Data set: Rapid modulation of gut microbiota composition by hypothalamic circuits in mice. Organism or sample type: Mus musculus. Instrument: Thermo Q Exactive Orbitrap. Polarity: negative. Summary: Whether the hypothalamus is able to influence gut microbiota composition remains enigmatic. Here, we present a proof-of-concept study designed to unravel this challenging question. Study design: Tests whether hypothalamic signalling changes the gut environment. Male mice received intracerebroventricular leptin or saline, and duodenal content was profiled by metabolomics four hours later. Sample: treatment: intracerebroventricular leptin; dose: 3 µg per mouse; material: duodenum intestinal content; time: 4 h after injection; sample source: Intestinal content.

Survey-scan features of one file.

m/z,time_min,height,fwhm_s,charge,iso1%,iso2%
191.108,30.90,2.3e4,32,-,-,-
91.002,30.95,6.5e5,39,-,-,-
182.981,30.95,4.0e5,97,-,-,-
112.983,30.95,6.3e4,58,-,-,-
140.011,30.95,6.2e4,155,-,-,-
92.011,30.95,3.8e4,42,-,-,-
215.033,30.95,3.5e4,58,-,-,-
210.843,30.95,3.1e4,58,-,-,-
173.094,30.95,2.6e4,19,-,-,-
131.011,30.95,2.5e4,26,-,-,-
132.993,31.00,7.1e5,23,-,-,-
66.010,31.00,4.1e5,42,-,-,-
204.974,31.00,3.2e4,61,-,-,-
194.990,31.00,2.5e4,87,-,-,-
120.022,31.06,3.2e4,84,-,-,-
201.803,31.11,2.3e4,23,-,-,-
82.972,31.17,4.8e5,16,-,-,-
185.023,31.17,3.7e4,145,-,-,-
182.998,31.22,3.2e5,77,-,-,-
137.000,31.22,6.6e4,29,-,-,-
170.872,31.22,2.7e4,42,-,-,-
132.869,31.27,8.5e5,103,-,-,-
181.948,31.27,3.5e4,29,-,-,-
177.042,31.27,3.3e4,81,-,-,-
424.177,31.27,3.2e4,97,-,-,-
208.986,31.27,3.1e4,81,-,-,-
253.835,31.27,3.0e4,32,-,-,-
182.010,31.27,2.5e4,32,-,-,-
90.010,31.27,2.3e4,58,-,-,-
280.854,31.33,3.4e4,71,-,-,-
183.012,31.33,3.0e4,32,-,-,-
109.017,31.33,2.6e4,68,-,-,-
133.997,31.33,2.5e4,35,-,-,-
94.012,31.38,2.4e4,32,-,-,-
140.987,31.43,7.0e4,100,-,-,-
289.068,31.43,2.7e4,23,-,-,-
132.869,31.49,8.8e5,29,-,-,-
91.002,31.49,6.5e5,94,-,-,-
82.972,31.49,4.8e5,23,-,-,-
228.985,31.49,2.4e5,48,-,-,-
121.953,31.49,3.4e4,77,-,-,-
101.026,31.49,2.8e4,100,-,-,-
211.036,31.49,2.7e4,48,-,-,-
91.001,31.54,6.0e5,71,-,-,-
228.979,31.54,7.5e4,32,-,-,-
152.000,31.54,5.3e4,23,-,-,-
222.998,31.54,3.0e4,74,-,-,-
120.022,31.59,3.4e4,78,-,-,-
201.998,31.59,2.5e4,61,-,-,-
173.094,31.59,2.3e4,52,-,-,-
195.977,31.65,3.8e4,36,-,-,-
128.930,31.65,2.4e4,45,-,-,-
132.993,31.70,7.7e5,48,-,-,-
91.007,31.70,5.5e5,39,-,-,-
182.997,31.70,3.1e5,91,-,-,-
137.000,31.70,6.9e4,26,-,-,-
228.903,31.70,4.2e4,104,-,-,-
145.925,31.70,2.8e4,36,-,-,-
127.005,31.70,2.8e4,29,-,-,-
82.972,31.76,4.9e5,32,-,-,-
138.032,31.76,1.0e5,173,-,-,-
135.021,31.76,5.4e4,87,-,-,-
91.020,31.76,3.5e4,120,-,-,-
141.869,31.76,3.3e4,84,-,-,-
182.960,31.76,2.5e4,39,-,-,-
185.057,31.76,2.4e4,42,-,-,-
66.010,31.81,4.5e5,100,-,-,-
183.005,31.81,1.3e5,26,-,-,-
201.125,31.81,3.9e4,68,-,-,-
91.023,31.81,3.9e4,58,-,-,-
90.986,31.81,2.6e4,29,-,-,-
222.027,31.86,3.2e4,32,-,-,-
183.058,31.97,5.6e4,55,-,-,-
182.925,31.97,5.2e4,19,-,-,-
189.042,31.97,3.4e4,23,-,-,-
350.126,31.97,3.3e4,65,-,-,-
161.877,31.97,3.3e4,49,-,-,-
222.903,31.97,2.8e4,26,-,-,-
132.022,31.97,2.4e4,29,-,-,-
229.087,32.03,3.8e4,251,-,-,-
151.052,32.08,2.6e4,23,-,-,-
173.048,32.14,4.6e4,36,-,-,-
112.992,32.19,6.6e4,33,-,-,-
150.002,32.19,4.6e4,52,-,-,-
182.971,32.19,3.0e4,23,-,-,-
124.042,32.19,3.0e4,68,-,-,-
82.972,32.24,4.1e5,20,-,-,-
137.000,32.24,5.8e4,23,-,-,-
91.002,32.30,6.3e5,36,-,-,-
112.982,32.30,5.2e4,33,-,-,-
423.275,32.30,3.1e4,104,-,-,-
263.891,32.30,2.5e4,23,-,-,-
178.844,32.30,2.4e4,20,-,-,-
172.099,32.35,2.5e4,36,-,-,-
68.014,32.35,2.4e4,62,-,-,-
137.906,32.41,2.4e4,36,-,-,-
188.057,32.46,2.9e4,36,-,-,-
137.000,32.51,6.7e4,16,-,-,-
86.997,32.57,2.9e4,42,-,-,-
327.233,32.62,3.4e4,71,-,-,-
215.033,32.62,2.7e4,29,-,-,-
181.026,32.62,2.4e4,62,-,-,-
132.993,32.78,7.3e5,58,-,-,-
